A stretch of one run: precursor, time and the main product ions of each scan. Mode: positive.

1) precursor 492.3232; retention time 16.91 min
475.283 100, 474.361 14, 380.269 14, 195.020 9, 483.840 8, 379.198 5, 419.357 4, 432.268 3, 392.687 3, 484.489 3, 448.063 2, 476.267 2

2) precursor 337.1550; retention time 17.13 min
319.274 100, 277.298 7, 263.291 6, 281.221 6, 295.274 6, 215.108 5, 123.103 5, 193.006 5, 278.289 5, 265.168 5, 280.303 4, 225.252 4, 309.329 4, 221.058 4, 293.323 3, 191.224 3, 291.300 3, 259.253 3

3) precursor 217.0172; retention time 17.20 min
175.019 100, 161.080 98, 147.094 91, 199.138 74, 157.007 60, 133.046 59, 189.105 54, 135.088 53, 154.988 43, 121.057 41, 175.926 41, 173.058 29, 95.044 25, 109.052 13, 157.982 13, 119.069 12, 123.044 11, 149.083 10

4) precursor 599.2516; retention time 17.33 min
313.120 100, 543.190 52, 184.073 31, 487.127 21, 181.026 21, 369.182 20, 283.109 18, 227.046 16, 175.015 14, 257.057 10, 599.253 6, 239.046 5, 331.130 4, 231.078 4, 185.076 4

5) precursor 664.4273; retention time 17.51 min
608.419 100, 647.466 20, 607.606 17, 552.411 15, 646.459 11, 606.706 5, 604.073 5, 551.431 5, 353.340 4, 547.629 3, 579.261 3, 588.467 3, 321.391 3, 184.019 3, 629.333 2, 479.218 2, 367.279 2, 366.297 2

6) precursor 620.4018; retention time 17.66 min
603.503 100, 602.442 60, 562.653 19, 576.650 18, 561.473 17, 563.943 17, 584.462 16, 476.113 15, 565.372 15, 557.568 11, 279.221 10, 364.750 10, 590.412 9, 559.528 9, 598.168 8, 471.532 8, 531.274 8, 521.187 8

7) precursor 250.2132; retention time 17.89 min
232.281 100, 233.203 79, 176.120 27, 192.132 24, 138.080 18, 81.054 16, 194.142 16, 165.153 13, 223.184 13, 204.175 11, 234.183 11, 190.172 10, 222.239 10, 180.207 9, 123.141 9, 163.159 8, 214.207 8, 205.201 8

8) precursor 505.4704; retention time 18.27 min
364.292 100, 376.175 20, 128.953 16, 363.288 13, 206.977 8, 488.303 7, 382.869 6, 132.842 6, 162.859 6, 196.224 6, 245.829 6, 113.845 5, 403.652 5, 204.846 5, 236.081 5, 140.140 5

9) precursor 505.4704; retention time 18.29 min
278.197 100, 488.376 82, 364.321 82, 487.381 47, 449.311 20, 261.199 20, 445.274 15, 363.282 15, 243.182 13, 228.184 9, 447.488 7, 417.398 5, 278.991 5, 334.246 5, 356.298 4, 299.188 4, 423.389 4, 463.303 4

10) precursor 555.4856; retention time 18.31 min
278.237 100, 539.475 83, 328.166 39, 538.421 31, 261.201 29, 537.454 26, 329.177 21, 497.442 21, 243.180 15, 547.094 14, 415.476 13, 327.315 10, 513.181 7, 326.263 7, 495.329 5, 168.175 5, 361.349 5, 219.180 4

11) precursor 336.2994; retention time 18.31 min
108.904 100, 186.022 68, 238.144 51, 164.107 47, 172.007 43, 109.102 39, 200.037 37, 157.121 35, 260.750 35

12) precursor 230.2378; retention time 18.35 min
88.013 100, 102.032 74, 89.028 43, 103.030 42, 116.027 27, 117.062 24, 99.991 14, 131.082 13, 130.129 10, 73.993 10, 145.151 9, 173.216 8, 159.167 6, 192.224 6, 101.048 5, 111.038 5, 86.096 5, 144.042 5

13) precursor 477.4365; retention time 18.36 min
250.214 100, 273.725 7, 274.714 6, 192.020 6, 433.707 6, 245.810 6, 424.122 5

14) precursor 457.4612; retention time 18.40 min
229.233 100, 228.234 54, 230.222 52, 439.387 3

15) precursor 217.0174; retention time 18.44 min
199.114 100, 147.093 70, 173.185 60, 175.114 54, 161.157 42, 157.007 41, 133.062 39, 155.057 33, 200.170 21, 176.053 20, 121.066 20, 189.231 19, 135.095 17, 119.123 12, 107.085 6, 123.121 6, 145.113 5, 149.108 5

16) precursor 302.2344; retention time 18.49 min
285.173 100, 284.237 26, 267.223 19, 266.170 6, 242.053 5, 150.091 5, 244.170 5, 149.103 4, 201.091 4, 187.116 3, 167.979 3, 189.164 3, 145.096 2, 246.053 2, 180.170 2, 217.047 2, 162.076 2, 163.101 2

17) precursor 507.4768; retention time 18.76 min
393.423 100, 489.585 72, 394.339 32, 490.544 30, 447.428 27, 279.342 16, 449.397 11, 471.457 10, 433.467 9, 419.319 9, 499.498 8, 409.438 7, 486.259 7, 281.184 7, 299.181 6, 448.518 6, 498.077 6, 377.394 6

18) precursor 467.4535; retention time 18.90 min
240.201 100, 228.174 73, 449.389 49, 451.400 36, 407.337 13, 450.438 12, 431.432 9, 238.986 7, 393.368 6, 458.934 5, 409.452 4, 405.409 3, 241.187 3, 408.247 3, 435.413 3, 425.056 2, 379.358 2, 295.351 2

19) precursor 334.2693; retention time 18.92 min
317.295 100, 316.252 97, 299.237 52, 292.228 47, 278.221 40, 293.168 37, 304.313 34, 238.146 32, 287.233 29, 306.101 23, 277.170 22, 252.234 21, 224.076 19, 264.243 15, 222.182 15, 219.158 15, 298.277 14, 212.186 14

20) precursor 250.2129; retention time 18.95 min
232.126 100, 231.184 56, 149.077 37, 233.099 21, 150.036 16, 147.078 14, 161.101 14, 190.171 13, 110.068 12, 135.061 12, 220.277 11, 215.175 11, 133.053 11, 208.100 11, 56.919 10, 205.151 9, 151.198 8, 109.073 7

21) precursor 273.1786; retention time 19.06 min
255.119 100, 189.091 37, 217.225 37, 203.139 36, 149.001 33, 245.300 21, 213.127 20, 163.070 20, 191.109 17, 256.099 16, 177.177 13, 135.101 11, 175.104 10, 231.280 9, 187.075 9, 215.029 9, 201.083 9, 211.123 8

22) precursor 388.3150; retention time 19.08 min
388.319 100, 111.922 27, 300.230 22, 129.932 8, 340.170 7, 133.086 6, 230.982 6, 277.116 5, 148.943 5, 129.093 5, 99.880 4

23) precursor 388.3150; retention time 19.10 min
371.253 100, 370.324 25, 328.298 24, 353.290 12, 347.414 12, 332.323 11, 356.217 9, 374.366 6, 359.216 6, 343.381 6, 236.234 6, 256.248 5, 317.286 5, 231.183 5, 253.180 5, 300.280 5, 272.292 5, 342.337 5

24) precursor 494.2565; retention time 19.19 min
476.478 100, 477.449 95, 300.179 48, 435.337 30, 267.227 27, 434.401 24, 475.289 17, 217.054 13, 458.481 12, 409.331 12, 407.413 11, 378.439 11, 420.430 11, 375.406 9, 377.325 8, 406.468 8, 389.704 8, 244.864 8

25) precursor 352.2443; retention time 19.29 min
335.377 100, 334.301 88, 317.346 10, 292.189 10, 310.345 10, 293.297 8, 270.262 8, 316.340 5, 164.112 5, 194.003 5, 324.388 5, 165.116 4, 193.113 4, 236.230 4, 210.138 3, 306.329 3, 308.301 3, 294.100 3

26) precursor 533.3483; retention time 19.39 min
515.572 100, 473.482 58, 392.377 50, 451.259 36, 487.327 27, 474.464 26, 516.564 25, 475.448 25, 477.296 25, 525.152 22, 457.487 21, 514.756 18, 489.326 17, 488.352 16, 497.598 16, 459.477 15, 472.500 14, 393.422 11

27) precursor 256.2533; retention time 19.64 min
238.197 100, 220.198 57, 239.183 12, 221.183 7, 237.287 5, 164.115 3, 150.078 3, 128.061 3, 219.198 3, 171.119 3, 199.173 3, 185.159 3, 114.023 2, 157.086 2, 142.051 2, 129.064 2

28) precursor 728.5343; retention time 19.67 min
363.171 100, 419.234 51, 475.296 10, 390.034 9, 330.960 8, 307.109 8, 184.073 2, 254.249 2, 332.895 2

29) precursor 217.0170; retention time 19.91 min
199.066 100, 173.045 86, 157.074 71, 154.983 61, 147.043 50, 161.073 45, 175.046 37, 175.965 31, 200.013 21, 189.244 15, 121.046 14, 111.026 10, 128.988 9, 198.195 9, 143.024 8, 133.070 8, 115.089 7, 114.028 6

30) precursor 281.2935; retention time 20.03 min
264.223 100, 263.189 49, 246.195 40, 245.242 14, 165.140 5, 221.116 4, 179.168 4, 225.095 3, 193.174 3, 111.141 3, 151.107 3, 109.111 3, 235.193 3, 154.084 3, 121.044 3, 169.201 2, 123.054 2, 139.103 2

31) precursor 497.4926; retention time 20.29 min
184.073 100, 104.107 44, 185.077 27, 479.330 16, 364.020 15, 105.110 11, 365.023 11, 441.215 11, 128.954 7, 243.251 6, 258.917 5, 271.765 5, 112.841 5, 470.115 5, 349.323 4, 185.776 4, 199.193 4, 93.124 4

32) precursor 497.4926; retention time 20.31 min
479.343 100, 255.241 61, 243.218 37, 256.223 35, 254.294 31, 242.223 24, 441.266 20, 480.347 20, 437.317 17, 184.061 17, 244.165 13, 439.230 10, 325.108 8, 185.075 6, 104.095 6, 438.196 5, 442.251 5, 465.410 5

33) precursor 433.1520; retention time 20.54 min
377.048 100, 335.164 84, 279.042 31, 320.989 30, 271.138 11, 244.929 10, 215.042 10, 222.982 8, 416.358 4, 158.995 3, 415.288 2

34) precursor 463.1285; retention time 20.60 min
445.389 100, 446.285 40, 444.424 27, 239.135 21, 133.002 19, 192.987 17, 427.434 17, 313.327 16, 403.357 15, 405.487 13, 255.171 12, 375.357 12, 297.187 12, 177.175 11, 417.283 10, 419.409 10, 333.297 8, 407.336 7

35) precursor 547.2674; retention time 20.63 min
491.289 100, 529.498 77, 530.538 41, 490.353 36, 489.421 17, 528.522 12, 511.423 7, 443.458 6, 221.054 5, 503.310 5, 487.482 5, 427.475 4, 462.302 4, 318.335 4, 461.564 4, 486.686 4, 399.449 4, 305.301 3

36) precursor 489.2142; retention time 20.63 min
377.091 100, 489.216 85, 321.029 58, 433.154 44, 147.021 15, 117.010 5, 347.081 3, 241.063 3, 165.031 3

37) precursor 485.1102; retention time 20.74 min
243.253 100, 242.240 76, 467.406 20, 244.290 16, 466.429 9, 104.054 8, 468.372 7, 132.956 5, 424.500 4, 427.452 3, 411.358 3, 441.290 3, 351.348 3, 429.340 2, 105.049 2, 359.237 2, 279.292 2, 426.422 2

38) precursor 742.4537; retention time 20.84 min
724.610 100, 725.526 63, 683.624 59, 502.400 57, 679.506 55, 682.905 48, 682.053 39, 184.005 36, 657.443 32, 699.273 28, 390.997 27, 686.473 26, 698.459 24, 690.445 22, 469.480 22, 489.380 22, 706.484 22, 254.265 21

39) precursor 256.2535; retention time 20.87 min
239.190 100, 238.210 77, 221.189 53, 220.184 44, 219.195 9, 164.080 4, 150.073 3, 143.158 3, 138.065 3, 123.039 3, 128.053 3, 185.155 3, 237.300 3, 129.061 3, 165.056 3, 157.107 3, 115.034 3, 110.100 2

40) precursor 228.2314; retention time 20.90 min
210.152 100, 102.094 85, 88.056 71, 211.261 62, 192.239 41, 129.861 34, 116.095 29, 186.235 26, 193.165 20, 128.128 19, 175.221 17, 158.083 15, 111.113 14, 170.159 9, 100.093 8, 110.079 8, 57.053 7, 109.078 7

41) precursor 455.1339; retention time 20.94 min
437.322 100, 438.405 35, 436.333 32, 395.211 32, 375.260 29, 446.847 25, 399.249 18, 213.081 17, 391.164 16, 397.383 15, 381.296 13, 398.238 13, 365.368 11, 325.211 11, 394.339 10, 419.424 8, 309.210 7, 297.169 7

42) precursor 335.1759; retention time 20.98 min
279.166 100, 317.253 81, 243.193 43, 271.269 29, 223.091 25, 299.358 21, 277.204 19, 123.070 11, 193.052 9, 151.124 8, 81.114 7, 135.088 7, 237.185 6, 195.035 6, 233.261 6, 161.128 6, 281.189 6, 95.127 5

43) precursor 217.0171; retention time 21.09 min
157.018 100, 199.027 90, 154.999 69, 173.078 69, 133.084 49, 175.144 43, 147.011 42, 176.000 29, 161.076 23, 119.063 21, 189.196 15, 114.005 13, 158.081 7, 128.899 7, 135.061 7, 159.069 7, 114.993 6, 198.159 6

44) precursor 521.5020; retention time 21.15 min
280.231 100, 263.215 17, 242.217 16, 503.420 7, 504.437 6, 245.175 6, 461.416 3, 485.463 2

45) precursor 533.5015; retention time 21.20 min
280.234 100, 254.247 54, 263.210 13, 515.492 8, 245.229 8, 474.406 6, 516.491 4, 473.407 4, 525.218 4, 475.422 3, 237.226 3, 497.517 2, 219.222 2

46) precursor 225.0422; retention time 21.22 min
207.105 100, 208.122 46, 189.125 33, 190.118 16, 208.962 10, 165.157 4, 128.054 3, 109.083 2, 123.040 2

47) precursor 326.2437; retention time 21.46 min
326.245 100, 298.310 9

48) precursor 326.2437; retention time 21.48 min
298.270 100, 308.261 52, 309.256 20, 307.248 7, 291.259 7, 266.236 6, 151.030 5, 267.246 4, 281.144 3, 280.144 3, 290.208 3, 289.282 3, 284.295 3, 198.226 3, 123.029 2, 268.228 2, 251.166 2, 234.217 2

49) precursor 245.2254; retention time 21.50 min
175.078 100, 161.036 86, 147.025 65, 189.089 63, 163.095 59, 149.032 48, 132.985 39, 121.003 31, 203.119 29, 135.047 27, 217.117 27, 123.054 17, 118.989 15, 109.096 13, 95.001 12, 177.109 11, 137.045 9, 106.996 8

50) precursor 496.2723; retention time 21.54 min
184.073 100, 104.107 40, 217.018 17, 478.328 12, 364.021 6, 183.063 3, 388.197 3, 159.880 2

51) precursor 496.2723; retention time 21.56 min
478.405 100, 216.999 84, 302.186 83, 479.440 29, 184.004 22, 435.238 12, 436.333 10, 440.384 7, 438.337 5, 439.706 5, 364.323 5, 104.073 4, 384.383 4, 487.935 4, 324.333 4, 460.557 4, 461.462 4, 407.116 3

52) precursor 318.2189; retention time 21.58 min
300.278 100, 301.278 44, 282.250 17, 261.225 13, 123.081 13, 206.187 12, 187.192 11, 232.980 10, 230.148 10, 177.156 9, 274.149 9, 191.219 8, 234.271 6, 208.155 6, 263.101 6, 262.193 5, 167.113 5, 163.183 5

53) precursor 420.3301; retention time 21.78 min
403.242 100, 171.067 64, 266.250 30, 401.724 3

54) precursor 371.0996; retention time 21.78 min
195.036 100, 285.009 93, 355.069 80, 266.999 63, 116.968 19, 281.051 10, 268.949 8, 310.996 6, 149.045 6, 299.061 6, 329.007 4, 339.038 4, 268.975 3, 353.044 3, 159.015 3, 118.983 2, 192.897 2

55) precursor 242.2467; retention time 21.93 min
225.172 100, 224.168 98, 88.025 34, 182.165 29, 102.004 27, 206.264 18, 144.123 13, 200.127 12, 116.077 12, 187.145 11, 207.148 10, 172.146 10, 198.120 10, 184.150 9, 121.096 9, 169.162 8, 166.076 8, 128.062 7

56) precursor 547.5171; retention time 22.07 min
280.220 100, 268.217 40, 263.193 15, 245.198 8

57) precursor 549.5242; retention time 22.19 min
281.257 100, 282.246 55, 280.241 53, 269.235 36, 268.223 25, 270.216 19, 531.465 17, 264.187 14, 263.200 11, 265.184 10, 246.252 9, 532.504 6, 245.198 6, 489.350 5, 444.423 4, 491.529 4, 540.985 4, 464.224 3

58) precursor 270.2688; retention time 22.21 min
253.220 100, 235.190 56, 252.213 36, 234.156 19, 233.197 6, 150.132 3, 152.153 3, 171.187 3, 214.214 3, 157.120 3, 151.072 3, 185.086 3, 164.155 2, 111.110 2, 199.178 2, 143.084 2, 165.075 2, 137.094 2

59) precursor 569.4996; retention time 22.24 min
551.481 100, 483.399 87, 465.287 84, 552.463 63, 509.397 49, 553.519 39, 302.243 30, 511.353 23, 469.417 19, 485.211 18, 484.368 17, 560.105 14, 481.501 13, 554.510 12, 487.350 12, 495.268 11, 525.553 11, 506.169 10

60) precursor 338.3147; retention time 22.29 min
172.006 100, 186.022 81, 296.327 65, 296.298 61, 212.037 58, 296.149 52, 226.053 43, 190.015 41, 128.953 40, 200.038 39, 97.101 38, 121.102 37, 109.101 36, 95.084 34, 123.117 34, 121.061 30, 98.929 29, 120.945 25

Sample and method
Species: Homo sapiens
Mass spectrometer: LTQ Orbitrap Velos
Preparation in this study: MPLEx chloroform/methanol extraction; lipid (organic) phase dried and analysed by LC-MS/MS in positive mode on an LTQ Orbitrap Velos.
Treatment: MERS-CoV delta16 mutant infection
Time: 12 hours
Material: Calu-3 2B4 cells
Method: lipidomics, positive mode
Dataset: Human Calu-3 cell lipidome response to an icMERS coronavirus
